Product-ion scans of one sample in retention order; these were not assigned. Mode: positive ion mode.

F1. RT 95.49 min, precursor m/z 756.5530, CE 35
- INTENSE: 603.5956 / 617.6686
- MODERATE: 529.5677 / 573.5652 / 629.8506 / 739.6634 / 740.3406
- FAINT: 342.1248 / 346.9996 / 360.1550 / 395.9674 / 423.3223 / 491.3849 / 499.4467 / 501.6575 / 503.2854 / 519.4954 / 530.8142 / 547.2232 / 641.9083 / 655.0772 / 671.9547 / 699.4037 / 704.2828 / 741.3384

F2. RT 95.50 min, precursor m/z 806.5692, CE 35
- INTENSE: 502.4051 / 578.7847 / 660.8430 / 701.3892 / 722.3526 / 729.8458 / 746.3417 / 788.7505
- MODERATE: 321.2140 / 333.0955 / 404.9904 / 470.7075 / 527.0902 / 549.2395 / 560.3279 / 593.9776 / 622.7796 / 629.9645 / 665.8277 / 666.8715 / 711.8958 / 718.8568 / 743.6962 / 747.2618 / 760.8800 / 770.0507 / 787.4830 / 789.5622

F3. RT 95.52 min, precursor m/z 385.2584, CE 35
- INTENSE: 285.3235
- MODERATE: 175.0710
- FAINT: 211.0243

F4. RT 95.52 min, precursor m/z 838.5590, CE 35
- INTENSE: 653.5188
- FAINT: 284.2899 / 343.2167 / 353.9361 / 354.7600 / 397.9540 / 466.8640 / 526.0315 / 610.0360 / 662.1797 / 740.7449 / 752.0256 / 770.8890 / 778.8812 / 780.8460 / 789.7616 / 806.6147

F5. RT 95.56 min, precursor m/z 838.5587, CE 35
- INTENSE: 653.5012 / 654.4848
- MODERATE: 572.0588 / 740.4896 / 741.6194 / 750.5941 / 751.9061
- FAINT: 341.3938 / 369.1331 / 377.3679 / 555.4422 / 559.5724 / 577.7055 / 655.1470 / 808.1091 / 820.8430

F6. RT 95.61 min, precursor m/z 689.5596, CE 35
- INTENSE: 671.3959
- FAINT: 260.0217 / 293.0229 / 341.2708 / 348.0129 / 354.6899 / 377.6571 / 391.3097 / 447.3797 / 478.2068 / 497.3268 / 497.9776 / 515.4261 / 527.4247 / 531.2262 / 548.6180 / 555.6498 / 601.6099 / 612.2099 / 629.5812 / 672.2477

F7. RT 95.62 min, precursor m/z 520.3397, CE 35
- INTENSE: 502.4111 / 503.5106
- MODERATE: 184.0575
- FAINT: 185.2173 / 258.1392 / 463.1564 / 490.4334

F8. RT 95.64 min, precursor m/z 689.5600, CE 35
- INTENSE: 671.4747
- MODERATE: 389.2023 / 512.5871 / 546.9429 / 548.5104 / 601.9663 / 612.6500 / 622.7504 / 640.0163 / 645.2592
- FAINT: 442.0980 / 464.3187 / 491.3191 / 499.2357 / 515.4791 / 523.5753 / 527.2381 / 572.5093 / 575.6824 / 579.7167 / 586.0026 / 613.9909 / 625.5239 / 643.6431 / 653.2206 / 654.1467 / 672.4110

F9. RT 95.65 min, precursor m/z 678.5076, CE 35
- INTENSE: 537.4521 / 660.7317 / 661.4944
- MODERATE: 237.2976 / 255.0392 / 364.3029 / 383.4648 / 387.3805 / 432.4308 / 467.2289 / 468.4326 / 480.3950 / 493.3122 / 524.5877 / 535.3621 / 614.6614 / 632.3743 / 635.6340 / 641.1682 / 643.0278 / 659.4975 / 663.6407
- FAINT: 265.0031 / 365.0936 / 373.2265 / 410.2803 / 421.9995 / 428.7274 / 440.3301 / 451.5464 / 482.3621 / 496.5444 / 520.7607 / 549.5855 / 578.4795 / 616.6544

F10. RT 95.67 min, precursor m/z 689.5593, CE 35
- INTENSE: 270.7205 / 601.5493 / 612.3744 / 631.4724 / 671.2548
- MODERATE: 351.2462 / 419.1295

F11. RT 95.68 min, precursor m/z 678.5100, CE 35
- INTENSE: 478.1993 / 620.7124 / 659.7464 / 660.5792 / 661.2910
- MODERATE: 219.1829 / 279.1815 / 309.3018 / 384.0944 / 450.4600 / 493.4551 / 496.3508 / 548.4136 / 549.2866 / 573.6003 / 589.7799 / 611.3145 / 622.3721 / 641.6675
- FAINT: 643.3681

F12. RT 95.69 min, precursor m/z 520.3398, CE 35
- INTENSE: 502.3923 / 503.4902
- MODERATE: 183.8927
- FAINT: 179.9762 / 185.0717 / 257.9203 / 347.4308

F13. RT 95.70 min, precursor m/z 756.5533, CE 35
- INTENSE: 262.0119 / 456.2907 / 473.6572 / 501.5110 / 529.4549 / 554.4351 / 576.6990 / 680.6741 / 697.5154 / 721.6739
- MODERATE: 309.0528 / 373.1808 / 611.4741

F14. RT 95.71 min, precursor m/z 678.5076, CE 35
- INTENSE: 660.5739 / 661.4634
- MODERATE: 193.1063 / 292.9804 / 335.3564 / 342.9123 / 353.2349 / 382.2964 / 395.3852 / 468.3934 / 493.5479 / 496.3237 / 535.3357 / 561.9609 / 588.4487 / 619.5341 / 622.4350 / 628.9315 / 644.5378 / 669.1452
- FAINT: 218.9540 / 235.2155 / 236.2680 / 265.2240 / 276.2396 / 317.2585 / 347.1604 / 394.2650 / 398.3470 / 422.2073 / 526.9964 / 537.4874 / 581.6652 / 649.8010 / 659.7586

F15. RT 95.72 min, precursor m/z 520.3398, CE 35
- INTENSE: 502.4432 / 503.4499
- MODERATE: 184.0031
- FAINT: 185.1158

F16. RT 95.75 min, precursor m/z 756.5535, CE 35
- INTENSE: 478.6911 / 496.5254 / 529.3357 / 552.6953
- MODERATE: 262.0406 / 318.7170 / 353.4214 / 367.4517 / 409.1957 / 417.0961 / 442.1068 / 447.0331 / 449.9360 / 494.3729 / 554.7021 / 596.4869 / 600.5803 / 641.8304 / 663.9810 / 689.1373 / 699.7330 / 708.2507 / 739.8062

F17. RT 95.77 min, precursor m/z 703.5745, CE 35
- INTENSE: 685.4692
- MODERATE: 563.6476 / 626.3602 / 627.5816 / 686.5468
- FAINT: 259.0241 / 364.0788 / 447.4241 / 562.5688 / 617.5764 / 661.6407 / 668.4560

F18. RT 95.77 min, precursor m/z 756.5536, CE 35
- INTENSE: 371.2562 / 478.5154 / 500.4630 / 518.3105 / 522.4023 / 527.4092 / 528.1373 / 563.5252 / 575.6147 / 600.7432 / 614.0687 / 614.7473 / 689.6057 / 695.3445 / 738.6033
- MODERATE: 262.0319 / 349.9852 / 428.5020 / 471.4337 / 472.0701 / 473.4989 / 476.5034 / 496.5017 / 598.4340 / 599.4909 / 602.6080 / 615.7946 / 637.1754 / 655.1917 / 685.8405 / 712.2048 / 718.8129 / 737.7455

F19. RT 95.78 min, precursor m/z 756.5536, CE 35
- INTENSE: 357.0748 / 478.4741 / 586.3199 / 688.6868 / 714.2726 / 739.3488
- MODERATE: 479.6634 / 501.4459 / 528.4071 / 529.6011 / 546.2821 / 551.1591 / 574.9979 / 576.3537 / 657.5175 / 729.1771

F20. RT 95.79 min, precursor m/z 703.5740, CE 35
- INTENSE: 685.4631
- MODERATE: 364.3317 / 561.8155 / 562.6791 / 626.5128 / 670.6054
- FAINT: 264.7358 / 321.2603 / 365.3098 / 389.1187 / 393.4644 / 447.3146 / 464.0768 / 520.3671 / 527.5896 / 531.3552 / 537.4948 / 585.5416 / 617.6511 / 686.0966

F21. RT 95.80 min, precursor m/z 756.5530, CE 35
- INTENSE: 478.3489 / 496.2247 / 551.3267 / 568.5045 / 616.1476 / 658.5099 / 670.7814 / 695.6620 / 720.7170 / 727.2296
- MODERATE: 500.0814 / 506.8032 / 518.3998 / 526.9574 / 553.4943 / 575.5219 / 600.7964 / 614.6464 / 656.3373 / 660.0253 / 738.5145

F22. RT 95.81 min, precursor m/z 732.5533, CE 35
- INTENSE: 591.4693 / 592.5667
- MODERATE: 577.4371 / 578.4851
- FAINT: 318.2578 / 488.9952 / 557.1997 / 589.4556 / 659.3613 / 665.1154 / 671.6081 / 698.0346 / 716.1647 / 724.6609

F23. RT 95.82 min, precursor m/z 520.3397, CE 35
- INTENSE: 502.4050
- MODERATE: 183.9639

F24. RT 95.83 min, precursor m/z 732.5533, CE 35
- INTENSE: 591.5009 / 592.6197
- MODERATE: 577.5560 / 578.6522
- FAINT: 444.2797 / 450.2407 / 521.3538 / 568.4694 / 715.6959 / 716.6405

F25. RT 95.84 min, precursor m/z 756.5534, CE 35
- INTENSE: 603.5419 / 617.5766
- MODERATE: 616.9400
- FAINT: 264.2256 / 291.1449 / 308.2312 / 322.3182 / 331.3435 / 353.1761 / 449.3244 / 459.6608 / 474.3663 / 475.3218 / 480.4534 / 497.8615 / 501.4208 / 502.1817 / 505.9440 / 529.7784 / 547.4388 / 572.5506 / 640.9807 / 695.4738 / 704.5707 / 731.8337 / 734.1980

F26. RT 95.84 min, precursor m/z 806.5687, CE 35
- INTENSE: 787.6573 / 789.0512
- MODERATE: 283.1702 / 378.2642 / 501.9816 / 503.5610 / 520.2870 / 526.6379 / 552.0753 / 576.7746 / 577.5721 / 592.4306 / 603.7309 / 605.6303 / 617.7736 / 621.4435 / 622.8151 / 685.2868 / 700.2760 / 732.1867 / 746.5172 / 748.9031 / 752.5065
- FAINT: 373.1887 / 464.4774 / 508.5396 / 533.0426 / 544.0777 / 555.8681 / 615.4000 / 665.6352 / 701.5742 / 747.6686 / 759.8862 / 772.6085

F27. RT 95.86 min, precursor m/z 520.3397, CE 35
- INTENSE: 502.4436
- MODERATE: 184.1006

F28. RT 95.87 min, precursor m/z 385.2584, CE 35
- INTENSE: 285.2661
- MODERATE: 174.9803
- FAINT: 157.0873 / 199.1235 / 211.1578 / 229.0994 / 367.2739

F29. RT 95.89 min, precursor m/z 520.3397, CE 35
- INTENSE: 502.4141
- MODERATE: 184.0866
- FAINT: 503.0339

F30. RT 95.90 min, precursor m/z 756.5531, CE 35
- INTENSE: 603.5425 / 617.5840
- MODERATE: 530.2150 / 678.5013
- FAINT: 265.2799 / 300.0449 / 313.0412 / 397.2320 / 456.2631 / 473.4009 / 479.3469 / 500.5840 / 501.4699 / 504.5358 / 520.1061 / 555.4255 / 578.9480 / 628.4963 / 691.0556 / 715.6636 / 725.1072 / 726.8143 / 740.4581 / 741.1912

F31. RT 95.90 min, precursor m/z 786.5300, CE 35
- INTENSE: 601.6146
- MODERATE: 601.0109
- FAINT: 376.4564 / 419.3806 / 428.7927 / 463.4830 / 513.0736 / 535.1175 / 571.1825 / 644.7855 / 688.6763 / 714.7337 / 726.6801 / 727.4686 / 751.4384 / 767.4570 / 768.6689 / 777.0932

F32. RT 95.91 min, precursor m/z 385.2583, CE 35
- INTENSE: 285.3257
- MODERATE: 175.0252
- FAINT: 157.1369 / 210.9955 / 229.2460 / 367.0498

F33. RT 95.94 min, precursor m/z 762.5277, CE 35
- INTENSE: 577.6135
- MODERATE: 744.3970 / 745.0636
- FAINT: 223.8703 / 313.7943 / 349.2766 / 388.4323 / 440.8995 / 493.5216 / 570.4130 / 579.4951 / 596.6326 / 620.6701 / 621.4617 / 641.0325 / 726.0526

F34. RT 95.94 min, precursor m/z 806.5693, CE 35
- INTENSE: 287.0839 / 386.4400 / 494.5233 / 538.4361 / 621.5222 / 633.0662 / 741.9052 / 743.7955 / 788.5909 / 789.4361
- MODERATE: 311.2022 / 550.6020 / 575.8904 / 665.2077 / 701.4159 / 706.0182 / 719.2679 / 761.4374 / 787.7557

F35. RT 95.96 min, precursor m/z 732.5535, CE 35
- INTENSE: 591.5624
- MODERATE: 577.6168
- FAINT: 611.1959 / 714.5210 / 715.3281

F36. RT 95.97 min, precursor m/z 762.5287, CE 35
- INTENSE: 577.5975
- MODERATE: 744.3577 / 745.4783
- FAINT: 264.9021 / 313.3437 / 333.3342 / 387.4453 / 388.3023 / 396.2000 / 398.9738 / 414.3205 / 423.3743 / 469.3135 / 506.4955 / 536.6107 / 547.7925 / 563.7718 / 570.3117 / 573.5172 / 587.3342 / 611.4099 / 613.1605 / 620.5295 / 621.7625 / 643.9372 / 688.7648 / 697.1306 / 702.3164 / 719.1960

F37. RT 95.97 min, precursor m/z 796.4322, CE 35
- INTENSE: 761.3019
- MODERATE: 643.3320 / 655.5797 / 743.2513 / 760.6653
- FAINT: 387.1589 / 413.3790 / 505.1223 / 601.3823 / 627.7250 / 661.2511 / 736.0897 / 737.2013 / 743.8788 / 777.4297 / 779.0314

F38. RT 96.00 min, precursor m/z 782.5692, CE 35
- INTENSE: 262.0844 / 263.3127 / 464.1367 / 479.3724 / 652.5405
- MODERATE: 388.2960 / 433.7401 / 452.1116 / 500.4467 / 501.5576 / 502.5261 / 522.4134 / 524.3525 / 537.8926 / 593.4265 / 601.4133 / 626.1066 / 637.8277 / 642.3651 / 726.5244 / 741.9498 / 748.2452 / 765.8162
- FAINT: 687.3484

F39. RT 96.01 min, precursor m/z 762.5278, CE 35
- INTENSE: 577.5782
- MODERATE: 275.1187 / 638.4405 / 744.3432 / 745.3575
- FAINT: 406.2383 / 431.3216 / 432.3464 / 464.4433 / 470.3367 / 506.0483 / 524.2300 / 561.6871 / 569.6459 / 570.3609 / 588.4699 / 590.7206 / 641.7217 / 643.2780 / 644.5521 / 662.2368 / 703.4727 / 713.7459 / 719.7283

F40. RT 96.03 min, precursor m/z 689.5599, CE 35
- INTENSE: 671.4962
- MODERATE: 388.2068 / 567.4567 / 588.6564 / 612.2653

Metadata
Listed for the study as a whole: food metagenome, blank sample
MS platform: LTQ-FT (Thermo Fisher Scientific)
Sample: organism: food metagenome; food: Bread
Study: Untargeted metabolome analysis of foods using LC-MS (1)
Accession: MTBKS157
